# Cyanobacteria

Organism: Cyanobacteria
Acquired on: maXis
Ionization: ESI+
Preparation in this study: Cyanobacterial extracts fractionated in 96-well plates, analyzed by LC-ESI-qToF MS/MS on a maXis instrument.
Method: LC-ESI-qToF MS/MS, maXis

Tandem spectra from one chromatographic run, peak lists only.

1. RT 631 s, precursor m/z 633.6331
m/e;RelativeIntensity [%]
158.9643;20
226.9523;79
294.9305;22
362.9261;100
430.9131;81
431.9141;19
477.2209;22
498.8978;17
498.9709;19
504.2471;18
564.2684;23
566.8849;21
577.2786;20
578.2870;47
619.2861;18
630.4815;19
630.5908;20
631.4359;23

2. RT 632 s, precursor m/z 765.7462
m/e;RelativeIntensity [%]
158.9647;49
226.9525;89
430.9120;44
497.3029;38
498.9005;74
512.3533;39
522.5939;57
566.8932;54
666.4953;40
734.5788;53
749.6036;52
750.5862;51
751.5988;40
752.5897;56
762.4836;46
762.5883;100
763.5093;62
763.5787;99

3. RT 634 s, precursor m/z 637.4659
m/e;RelativeIntensity [%]
158.9619;53
226.9524;62
227.9559;33
362.9198;54
430.9147;35
476.2155;32
477.2426;38
538.4850;30
550.2558;36
563.2641;32
578.2889;93
579.2960;58
609.2603;41
619.2956;48
634.4766;100
635.4722;61
635.5619;41
635.6383;47

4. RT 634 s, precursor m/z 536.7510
m/e;RelativeIntensity [%]
160.9644;70
180.0880;75
224.0732;77
237.2135;66
265.9618;79
267.1024;67
296.3309;88
307.8080;78
444.3843;100
471.8007;70
495.3068;94
496.3066;78
505.8349;79
533.3748;84
533.8312;84
534.3660;69
534.4012;71
534.6779;67

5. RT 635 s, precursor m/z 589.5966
m/e;RelativeIntensity [%]
120.1610;52
128.0714;53
164.9164;64
199.0842;52
226.9536;48
243.1308;47
266.2901;62
283.2975;49
313.2799;57
433.2576;60
456.9733;55
487.4956;64
526.2824;49
567.2928;53
585.7187;48
587.4078;100
587.5428;60
587.6271;58

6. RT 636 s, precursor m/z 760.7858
m/e;RelativeIntensity [%]
226.9506;54
257.0754;33
320.2539;45
335.2022;55
392.3194;38
494.5636;49
534.2521;36
645.4445;34
657.4448;46
657.5008;35
661.4418;40
676.5058;46
694.4230;39
697.5017;46
728.0095;38
757.5228;37
757.6016;100
758.5648;69

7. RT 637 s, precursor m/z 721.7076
m/e;RelativeIntensity [%]
93.1201;43
162.1074;54
185.0830;43
219.2093;45
226.9484;62
243.1741;43
321.2516;43
323.1994;45
354.9776;43
406.3344;44
472.4063;74
480.5572;45
518.8140;44
547.8379;42
685.4306;100
706.6079;87
718.8149;51
719.8174;100

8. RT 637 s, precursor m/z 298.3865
m/e;RelativeIntensity [%]
121.1028;74
151.0839;55
158.9638;49
167.1416;50
184.8869;100
186.8866;56
209.0486;46
224.2370;64
241.8170;46
252.8720;81
256.2593;57
257.2515;48
279.2364;43
296.2765;43

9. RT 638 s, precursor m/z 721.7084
m/e;RelativeIntensity [%]
226.9509;40
284.0009;32
446.8806;32
473.4023;37
474.3729;53
481.5431;39
508.5768;37
676.3732;43
685.4310;49
686.4597;53
706.6035;100
708.5792;39
718.5533;58
718.5660;91
718.8141;80
719.4868;58
719.5316;51
719.8151;100

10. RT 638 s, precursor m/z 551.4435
m/e;RelativeIntensity [%]
149.1287;29
188.1027;29
221.1104;29
267.2630;29
336.2546;29
340.3556;37
352.1787;32
422.2356;33
435.2516;37
450.2482;35
508.3322;29
508.5388;49
509.3078;51
509.3405;35
509.5538;36
522.3115;57
523.3057;100
549.3605;54

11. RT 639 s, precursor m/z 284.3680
m/e;RelativeIntensity [%]
153.0517;62
160.1329;57
168.9704;68
200.9808;57
203.0339;53
215.0548;77
217.1168;53
220.1382;53
221.1431;59
226.9460;100
229.2132;70
244.8898;66
251.0086;61
266.2543;62
266.2802;70
280.1914;55
281.1714;64
282.1365;53

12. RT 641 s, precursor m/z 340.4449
m/e;RelativeIntensity [%]
109.1018;6
151.9510;7
153.1281;6
156.1392;9
157.1478;6
213.8195;7
224.0465;6
226.2178;9
268.2727;7
272.9813;6
282.2793;9
303.3090;14
314.3105;7
317.3763;6
321.3151;23
324.3368;6
325.3230;7
338.3416;100

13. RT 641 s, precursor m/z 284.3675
m/e;RelativeIntensity [%]
121.1116;100
209.1120;76
243.8884;84
282.2770;86

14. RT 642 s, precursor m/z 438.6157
m/e;RelativeIntensity [%]
109.0992;57
158.0792;60
207.1052;61
214.2503;85
253.8787;52
283.1664;65
294.3300;56
340.3598;55
360.3187;100
363.3428;54
371.1597;78
371.8589;56
396.2299;65
401.3317;52
408.3938;52
432.8634;59
436.2788;65
436.4806;67

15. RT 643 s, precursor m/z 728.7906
m/e;RelativeIntensity [%]
162.1098;44
226.9523;28
417.2679;29
446.3809;35
460.3983;98
461.4068;36
494.5750;31
500.4025;35
629.4190;38
636.4474;42
660.4290;30
685.4330;95
694.5968;100
710.5970;72
712.6067;29
724.5242;50
725.5342;32
726.5690;33

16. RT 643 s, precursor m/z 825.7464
m/e;RelativeIntensity [%]
95.9385;23
226.9540;53
329.0816;33
387.0881;42
427.1909;46
489.3843;35
511.2855;77
541.2578;24
583.3062;100
625.3621;31
639.3770;28
653.3893;51
726.4914;25
807.5330;39
821.6068;28
822.5355;26
822.5832;44
823.6003;33

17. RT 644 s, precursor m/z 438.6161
m/e;RelativeIntensity [%]
157.1001;24
214.2530;35
214.8882;36
216.0126;27
242.2862;52
243.2482;26
243.2894;34
243.9376;29
244.2858;34
270.3178;31
315.1535;31
320.8553;31
321.8612;28
360.3202;26
371.1596;100
396.1349;26
405.2915;25
436.4727;25

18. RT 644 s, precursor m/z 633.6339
m/e;RelativeIntensity [%]
115.0869;17
127.0351;17
156.0742;19
158.9630;24
171.0646;29
199.0229;20
226.9504;62
362.9227;100
380.3944;24
406.3016;19
430.9131;46
436.1316;18
499.8997;22
507.3321;20
578.2893;61
580.4278;26
631.4206;19
631.4612;19

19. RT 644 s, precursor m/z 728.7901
m/e;RelativeIntensity [%]
162.1117;41
226.9498;27
460.4000;100
461.3990;75
473.3637;24
494.5667;27
514.4143;31
542.4317;22
655.5278;23
657.3719;22
660.4356;23
685.4340;25
686.4354;24
687.4415;29
694.5989;41
710.5950;35
711.5988;25
726.5374;29

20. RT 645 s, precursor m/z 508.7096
m/e;RelativeIntensity [%]
226.9562;55
240.2659;48
255.1961;48
256.2649;100
256.3005;67
268.2934;51
270.3113;57
284.2912;87
284.3300;84
317.2090;51
372.8686;51
412.3600;57
441.2900;51
502.8936;53
505.3350;51
505.3921;55
506.3442;58
506.4479;55

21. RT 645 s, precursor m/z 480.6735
m/e;RelativeIntensity [%]
155.1757;28
226.2568;32
226.9502;67
228.2650;32
242.2835;82
247.1302;38
254.2890;88
258.2822;32
281.0309;42
300.2857;29
379.7622;31
411.1205;29
421.2111;34
441.2975;100
442.2946;60
442.9268;28
465.5274;42
478.1169;30

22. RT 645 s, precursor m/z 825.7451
m/e;RelativeIntensity [%]
123.1234;32
173.0526;33
199.0193;41
226.9516;47
329.0885;36
330.2755;30
497.2695;34
499.2033;43
511.2856;39
583.3044;70
598.3240;44
640.3754;31
681.4272;41
724.4316;33
821.5479;33
821.5945;40
822.5394;91
823.5779;100

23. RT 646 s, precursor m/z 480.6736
m/e;RelativeIntensity [%]
204.0163;63
207.0198;62
229.2689;66
249.1399;62
254.2863;100
255.0283;65
282.3239;69
289.1887;68
319.3112;60
343.1126;65
372.1677;72
441.2981;100
442.2977;96
443.3132;63
464.5205;68
477.4926;66
478.4227;72
478.5358;96

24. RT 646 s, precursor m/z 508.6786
m/e;RelativeIntensity [%]
164.9854;31
196.0666;32
226.9492;54
256.2647;100
257.2880;39
284.2945;87
312.3383;32
315.1684;42
331.7823;37
371.1606;50
428.7141;33
441.2940;48
442.8706;50
462.2416;33
467.2258;33
505.3796;79
506.4568;56
506.5630;57

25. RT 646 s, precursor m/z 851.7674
m/e;RelativeIntensity [%]
199.0197;32
226.9496;33
315.0643;25
387.0928;37
427.1895;44
429.1404;25
494.5705;30
537.2991;56
609.3226;100
610.3280;33
623.3391;32
625.3683;26
637.3639;28
657.4960;40
666.3894;27
680.4031;26
708.4303;29
833.5327;54

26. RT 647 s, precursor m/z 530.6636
m/e;RelativeIntensity [%]
123.0750;73
158.9589;51
226.9474;91
268.0920;57
281.2518;56
312.2152;77
320.1401;56
398.3725;53
400.2532;54
400.3646;54
404.7480;57
442.6892;60
490.1044;51
492.0092;56
496.3217;54
527.3605;76
528.5474;100
528.6223;54

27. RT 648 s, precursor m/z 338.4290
m/e;RelativeIntensity [%]
94.9394;48
109.1076;76
114.0878;41
117.1159;57
135.1142;39
142.1250;52
156.1365;48
163.1730;47
169.9623;47
171.1550;45
193.0965;40
234.2347;44
254.2479;74
254.3102;46
270.8777;40
303.3020;70
310.2734;46
321.3145;100

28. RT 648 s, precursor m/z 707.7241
m/e;RelativeIntensity [%]
236.9834;38
242.9297;53
445.3062;50
460.4017;68
474.4262;53
494.5641;93
495.2574;42
534.2449;100
535.2511;58
536.2516;42
581.3864;92
603.5301;46
664.4587;62
694.5820;99
704.4758;38
704.8001;55
705.4819;51
705.8022;47

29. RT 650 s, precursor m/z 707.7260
m/e;RelativeIntensity [%]
60.9367;35
125.9343;32
152.9778;38
451.2320;43
460.3970;100
494.5619;92
534.2516;41
535.2578;57
548.2595;41
581.3929;78
603.5305;38
619.5156;85
669.9720;32
670.9869;33
694.6023;58
703.6654;38
704.4553;48
705.7148;34

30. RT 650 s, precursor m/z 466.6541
m/e;RelativeIntensity [%]
128.9758;58
214.2472;75
226.9476;63
228.1660;63
230.1812;60
242.2774;62
260.1630;71
312.3203;65
333.1242;63
339.1652;58
372.4043;54
386.1873;58
397.0982;68
402.3133;68
463.2126;68
463.3753;94
464.2709;100
464.5196;83

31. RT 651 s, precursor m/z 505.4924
m/e;RelativeIntensity [%]
99.0802;41
120.9605;35
136.1107;41
184.8910;100
194.9980;40
240.0442;36
242.2441;40
249.9756;36
256.2637;71
282.3135;38
284.2902;63
285.2943;61
336.1489;38
388.8520;51
449.7497;36
474.8123;41
490.5287;49
503.3395;73

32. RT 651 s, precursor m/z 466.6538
m/e;RelativeIntensity [%]
158.9587;56
170.9938;68
204.2519;55
235.1341;62
242.2989;67
257.3018;56
258.8808;62
270.3149;95
319.2112;62
328.2938;71
330.2362;76
384.7303;56
385.1675;70
421.1790;74
424.7554;74
439.4543;59
463.2747;80
464.5167;100

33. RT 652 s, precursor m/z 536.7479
m/e;RelativeIntensity [%]
173.0109;64
173.1339;64
209.1377;75
256.2177;90
275.1815;72
282.3369;73
283.2739;61
284.2974;90
284.3291;100
309.2534;69
336.8278;63
360.6758;67
374.2689;69
400.9576;63
444.3723;93
504.3320;67
533.3058;64
533.3865;67

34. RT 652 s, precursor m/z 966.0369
m/e;RelativeIntensity [%]
226.9490;100
297.9908;40
317.2413;38
338.2534;36
408.0647;36
430.9050;39
447.1921;45
494.5641;36
551.1959;39
561.5302;45
589.4078;38
599.3278;40
646.5262;38
690.8041;39
811.4443;37
826.4135;39
831.5132;39
861.5915;40

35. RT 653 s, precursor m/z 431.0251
m/e;RelativeIntensity [%]
89.9750;6
90.8776;5
158.9634;16
186.1891;5
226.9506;100
227.9523;10
228.9509;5
252.8724;7
253.0678;5
303.0920;5
320.8639;8
373.3058;5
394.2561;5
428.2254;5
428.3111;8
429.1632;11
429.2489;5
429.3185;11

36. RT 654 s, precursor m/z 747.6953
m/e;RelativeIntensity [%]
224.1268;32
279.1526;31
349.2070;49
350.2133;26
377.3003;67
378.2987;29
433.2955;34
464.3704;100
508.2265;29
519.3935;36
547.4004;28
561.4086;73
645.5056;38
646.5045;28
663.5137;28
664.5193;43
709.3784;38
745.4294;26

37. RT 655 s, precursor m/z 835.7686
m/e;RelativeIntensity [%]
226.9511;100
430.9025;43
438.5080;38
495.5674;28
502.4436;29
535.2783;33
536.3079;37
537.2982;33
659.5017;33
702.8516;35
735.4614;28
765.5490;29
771.5061;28
791.5194;28
817.5392;87
818.5582;47
819.5413;31
832.6025;28

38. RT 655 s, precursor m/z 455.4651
m/e;RelativeIntensity [%]
105.0704;37
179.1066;36
184.8941;30
227.1424;100
228.1390;37
249.9630;31
315.1715;37
318.7954;30
360.3055;36
383.2798;33
386.2381;29
452.3443;29
452.4905;92
453.1953;37
453.2474;32
453.3250;29
453.4409;29
453.4911;57

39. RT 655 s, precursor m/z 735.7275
m/e;RelativeIntensity [%]
158.9631;53
268.0037;23
430.9225;40
435.3014;26
472.3226;22
480.5525;23
484.3978;30
494.5625;100
495.5715;22
646.4047;24
647.5150;72
648.5256;46
713.5988;26
720.6213;92
732.5132;23
732.5660;37
733.4177;25
733.5461;39

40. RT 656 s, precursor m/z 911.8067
m/e;RelativeIntensity [%]
347.1054;9
366.2368;10
470.2149;10
473.0539;10
476.3529;9
491.3778;10
494.5651;100
495.5659;27
525.2603;12
532.1824;9
657.3441;13
674.3518;10
706.4288;9
727.5099;10
908.6840;12
909.5515;10
909.6342;19
909.7282;11

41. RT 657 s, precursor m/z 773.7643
m/e;RelativeIntensity [%]
169.0601;17
236.1490;17
265.1144;17
349.2099;100
350.2119;33
430.9129;18
459.3171;55
475.3175;17
494.5696;17
498.9013;17
531.3372;33
586.5452;24
587.3971;22
601.4140;21
707.5449;18
755.5563;17
770.6100;35
771.6104;17

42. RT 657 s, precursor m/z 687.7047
m/e;RelativeIntensity [%]
317.2245;11
373.2838;100
374.2831;56
387.2928;50
389.2755;28
403.2928;9
445.3011;33
446.3150;11
487.3530;20
488.3506;10
501.3587;17
515.3813;21
518.2468;43
519.2511;12
543.4137;13
571.3977;14
669.5142;12
685.4388;32

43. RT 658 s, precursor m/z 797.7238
m/e;RelativeIntensity [%]
156.0421;15
163.1477;19
226.9494;22
320.8700;17
371.1910;46
374.2843;15
481.3001;40
482.3059;16
494.5594;21
519.2922;100
520.2946;52
521.3010;22
581.3540;18
609.3793;15
660.4144;17
713.5391;23
777.5659;19
795.5443;51

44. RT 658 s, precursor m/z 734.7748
m/e;RelativeIntensity [%]
130.0531;15
143.0852;12
200.1599;15
226.9512;23
419.3269;15
462.4048;13
494.5645;22
619.4650;100
620.4681;36
631.5206;19
633.4863;13
645.5033;21
647.5181;51
648.5262;16
730.6092;37
731.6078;14
732.5189;14
732.5819;18

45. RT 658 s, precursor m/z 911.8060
m/e;RelativeIntensity [%]
226.9520;48
342.1693;24
347.0967;23
461.3944;23
462.1982;25
494.5678;100
495.0010;22
495.5650;42
508.5814;23
535.2804;23
583.3206;22
657.3451;32
672.4669;23
705.5615;27
729.4537;23
782.6342;23
909.6580;51
909.7352;22

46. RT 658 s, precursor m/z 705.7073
m/e;RelativeIntensity [%]
158.9687;85
226.9502;75
227.9557;51
320.2554;68
336.9483;49
337.2149;67
362.9223;76
387.2877;80
430.9128;100
495.2761;90
499.9047;46
534.2464;54
566.8865;55
573.3556;46
634.8822;52
702.4865;65
703.5135;55
703.5864;63

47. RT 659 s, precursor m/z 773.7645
m/e;RelativeIntensity [%]
226.9537;40
349.2101;100
350.2128;30
362.9220;29
459.3199;59
460.3206;29
498.8979;38
522.5963;24
531.3412;38
532.3420;26
566.8900;39
586.5405;43
587.4159;32
630.4551;29
770.6165;64
771.4845;37
771.5650;26
771.6182;39

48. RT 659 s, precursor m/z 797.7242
m/e;RelativeIntensity [%]
195.1175;17
226.9503;40
243.0836;24
371.1911;25
372.2086;25
438.5039;19
497.3210;26
498.9027;17
514.3635;20
515.3694;20
519.2908;100
520.3000;28
522.3684;19
647.5183;18
707.4708;21
711.5048;31
794.5540;19
795.5522;70

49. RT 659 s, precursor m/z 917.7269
m/e;RelativeIntensity [%]
193.0165;26
224.1208;28
226.9489;43
273.1915;25
374.7426;33
494.5692;100
495.5659;77
497.6030;25
523.5970;29
541.2715;40
553.2673;36
569.2776;51
750.5812;33
821.3959;25
913.7074;40
914.5837;37
915.6036;30
915.6685;26

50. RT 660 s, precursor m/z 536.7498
m/e;RelativeIntensity [%]
147.1132;76
185.1373;85
242.2751;69
266.9007;63
270.3255;79
284.2928;63
285.3036;63
336.8022;100
362.9504;86
400.2965;81
432.1936;63
453.7946;78
504.2919;71
516.4191;65
520.5721;71
525.8166;92
533.3784;82
534.6006;76

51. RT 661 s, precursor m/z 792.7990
m/e;RelativeIntensity [%]
286.3096;73
302.1927;54
319.2151;73
447.2947;66
538.3420;53
550.3696;100
554.3916;70
561.4050;52
592.4101;54
592.8141;62
606.4379;66
660.4123;65
671.5341;81
690.4352;52
693.4456;56
705.5209;71
775.5262;74
790.6225;72

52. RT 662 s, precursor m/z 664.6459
m/e;RelativeIntensity [%]
226.9603;8
264.8764;6
276.2687;6
304.2637;10
348.2509;6
351.2963;9
352.3024;9
436.2678;100
436.3135;12
437.2687;28
606.3131;8
634.4432;12
635.4470;7
650.4526;8
661.4536;11
661.4945;6
662.4326;13
662.4865;10

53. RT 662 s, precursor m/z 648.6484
m/e;RelativeIntensity [%]
114.0317;35
115.0837;97
116.0906;61
154.0923;38
172.1198;34
226.9521;61
351.3015;39
362.2667;50
369.3127;52
380.3820;42
383.3269;49
439.7760;34
541.3839;37
574.4093;100
575.4152;68
635.6501;39
645.4938;70
646.5056;42

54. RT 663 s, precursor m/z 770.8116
m/e;RelativeIntensity [%]
226.9508;37
236.1484;46
332.1721;25
362.9284;40
430.9111;35
459.3206;33
474.3771;41
498.3825;34
498.8990;45
514.3695;29
528.3872;39
671.4615;77
672.4619;44
736.6085;48
752.6041;100
753.6091;53
767.5160;27
768.5576;24

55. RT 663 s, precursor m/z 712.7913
m/e;RelativeIntensity [%]
291.1613;7
399.2993;36
400.3011;10
416.2964;8
460.3990;96
461.4035;18
471.3186;9
499.3565;8
501.3319;7
513.3619;7
678.4766;6
694.5987;100
695.5974;32
696.6057;12
709.4422;9
709.5096;7
710.4874;7
710.5946;21

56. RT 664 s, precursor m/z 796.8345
m/e;RelativeIntensity [%]
226.9477;41
236.1483;77
482.3848;41
496.3645;32
498.3762;49
500.3936;82
514.3734;100
515.3761;33
554.4065;54
596.4363;34
762.6253;77
763.6309;46
778.6172;60
779.6193;38
780.6278;31
792.5975;39
793.5925;79
794.6007;47

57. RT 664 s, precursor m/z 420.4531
m/e;RelativeIntensity [%]
57.9396;86
85.0671;64
97.0195;60
158.9639;57
172.9797;60
200.0709;76
216.9236;54
256.2591;57
267.2261;56
285.1426;75
321.1423;54
359.2153;71
360.3232;100
363.2503;58
404.1437;60
412.1792;62
417.2807;53
418.8551;78

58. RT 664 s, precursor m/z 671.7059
m/e;RelativeIntensity [%]
115.0859;11
158.9639;15
226.9507;18
232.9068;13
297.2271;12
305.2679;16
373.2824;100
374.2882;21
387.2952;16
404.7480;13
536.4740;11
553.4891;12
632.6340;14
634.4412;23
640.4355;14
652.4598;13
669.4105;14
669.5096;28

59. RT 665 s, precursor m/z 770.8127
m/e;RelativeIntensity [%]
236.1496;72
362.9286;36
430.2830;55
430.9176;30
456.3694;33
474.3781;100
514.3700;64
528.3882;55
566.8799;32
584.4508;35
598.4659;36
668.5089;72
671.4709;30
736.6136;57
737.6157;56
752.6001;87
753.6043;34
768.5251;39

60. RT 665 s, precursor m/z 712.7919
m/e;RelativeIntensity [%]
178.0114;6
399.2983;15
400.2999;10
422.2374;6
446.3918;12
460.3990;100
461.4008;33
462.4074;6
471.3248;12
472.3239;7
527.3840;8
611.4416;8
694.5986;83
695.6009;32
696.6025;15
709.5274;7
710.5123;6
710.5934;18

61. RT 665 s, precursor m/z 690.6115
m/e;RelativeIntensity [%]
373.2765;8
374.2939;9
436.2783;14
445.2998;9
518.2527;100
519.2552;23
520.2614;10
532.2679;9
585.4210;8
586.4213;8
647.0734;7
672.4232;10
673.4299;7
674.4352;9
687.4467;15
687.5292;24
688.5342;16
688.9757;11

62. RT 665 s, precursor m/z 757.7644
m/e;RelativeIntensity [%]
125.9353;34
459.3195;39
475.3150;35
486.4135;91
487.4157;38
518.2543;51
659.4675;30
660.4613;30
671.5455;34
673.5349;39
690.4412;33
720.6041;39
736.6105;57
737.6087;52
739.5562;100
740.5653;50
754.6159;67
755.6204;53

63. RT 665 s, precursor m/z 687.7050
m/e;RelativeIntensity [%]
125.9349;16
317.2186;12
373.2808;15
387.2942;13
439.1921;12
442.2288;12
446.3148;14
518.2524;100
519.2552;18
532.2731;13
585.4265;21
586.4239;12
672.4175;27
683.5431;13
684.5571;21
684.6027;15
685.4326;64
685.6121;20

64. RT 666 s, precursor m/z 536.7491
m/e;RelativeIntensity [%]
142.9387;100
146.1192;41
158.1146;42
177.1656;34
209.1336;40
221.1403;39
224.1329;40
255.1999;39
284.3298;47
309.1255;37
335.3581;36
426.8087;42
444.3765;86
445.3641;37
497.2835;37
499.2827;39
533.3910;59
534.5937;59

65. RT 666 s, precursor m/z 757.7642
m/e;RelativeIntensity [%]
125.9341;33
457.2985;50
459.3168;31
460.3989;34
486.4118;63
487.4193;71
518.2552;53
673.5278;45
674.5428;31
690.4335;51
713.3893;32
720.6128;53
736.5983;32
737.6059;45
739.5543;100
740.5613;51
754.6175;83
755.6213;83

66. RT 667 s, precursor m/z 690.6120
m/e;RelativeIntensity [%]
125.9333;10
373.2814;9
374.2954;7
477.2498;11
517.4451;8
518.2499;100
519.2578;28
520.2587;14
585.4224;8
620.4017;7
622.4056;7
670.4809;7
672.4225;15
687.4509;8
687.5222;34
688.4195;10
688.5267;18
688.9854;13

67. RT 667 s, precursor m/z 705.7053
m/e;RelativeIntensity [%]
141.0171;31
158.9650;34
226.9513;100
336.9185;22
362.9257;38
387.2878;31
388.3029;22
392.2791;24
430.9125;34
460.3932;48
489.4337;24
496.1075;25
541.3640;24
636.4291;36
637.4378;22
702.6027;30
703.5668;25
703.6057;41

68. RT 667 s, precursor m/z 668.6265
m/e;RelativeIntensity [%]
142.9374;20
226.9518;46
227.9554;19
304.2568;67
342.2792;19
362.9289;34
373.2807;100
374.2797;25
398.2126;21
538.4837;20
552.4701;21
634.4457;49
635.4406;28
636.4617;26
650.4436;30
664.9449;22
666.4338;21
666.5721;21

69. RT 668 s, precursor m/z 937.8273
m/e;RelativeIntensity [%]
133.0864;56
182.1681;55
184.1500;51
226.9489;84
293.2553;52
294.9443;52
381.2171;54
395.4020;61
430.9122;74
465.2048;52
509.5902;59
522.5941;67
523.5956;100
659.3546;60
660.3649;61
671.5368;52
776.5489;67
935.7278;64

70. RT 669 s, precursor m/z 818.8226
m/e;RelativeIntensity [%]
282.1317;11
307.1881;14
417.2959;19
489.3200;24
531.3674;16
576.3820;33
604.4213;11
614.4460;12
618.4386;11
629.4352;100
630.4399;40
632.4597;12
713.5324;16
714.5302;11
716.5075;25
731.5424;24
732.5523;11
815.5153;13

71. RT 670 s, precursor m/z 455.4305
m/e;RelativeIntensity [%]
151.1524;14
175.0689;15
182.9672;17
204.1099;17
228.2353;30
255.7690;15
282.8991;14
312.1447;15
320.8710;16
372.3546;16
414.6792;22
441.8400;16
451.4437;21
452.4785;73
452.5217;58
453.3396;31
453.4903;66
453.5210;100

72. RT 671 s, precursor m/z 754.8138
m/e;RelativeIntensity [%]
459.3162;39
460.4007;31
486.4156;84
518.2534;29
562.4221;68
652.5139;37
690.4356;88
710.3739;37
711.3816;29
712.4103;43
720.6128;64
721.6114;47
736.6108;79
737.6180;44
738.6205;36
750.5936;63
751.5109;35
751.5927;100

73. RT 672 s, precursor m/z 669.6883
m/e;RelativeIntensity [%]
142.9377;18
226.9529;38
232.9054;26
304.2609;48
362.9284;20
368.2874;20
373.2815;99
374.2853;48
375.2936;22
384.2834;18
387.2990;19
423.2396;23
552.4699;26
616.4344;26
634.4466;100
635.4410;51
666.4047;18
666.4529;24

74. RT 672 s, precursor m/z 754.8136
m/e;RelativeIntensity [%]
458.3053;32
459.3234;28
460.4021;28
472.4041;27
486.4136;29
666.5281;32
690.4250;64
711.3810;40
712.4086;33
720.6134;54
721.6144;27
734.6118;30
736.6079;100
737.6096;79
738.6119;30
751.5104;26
751.5864;46
752.5924;52
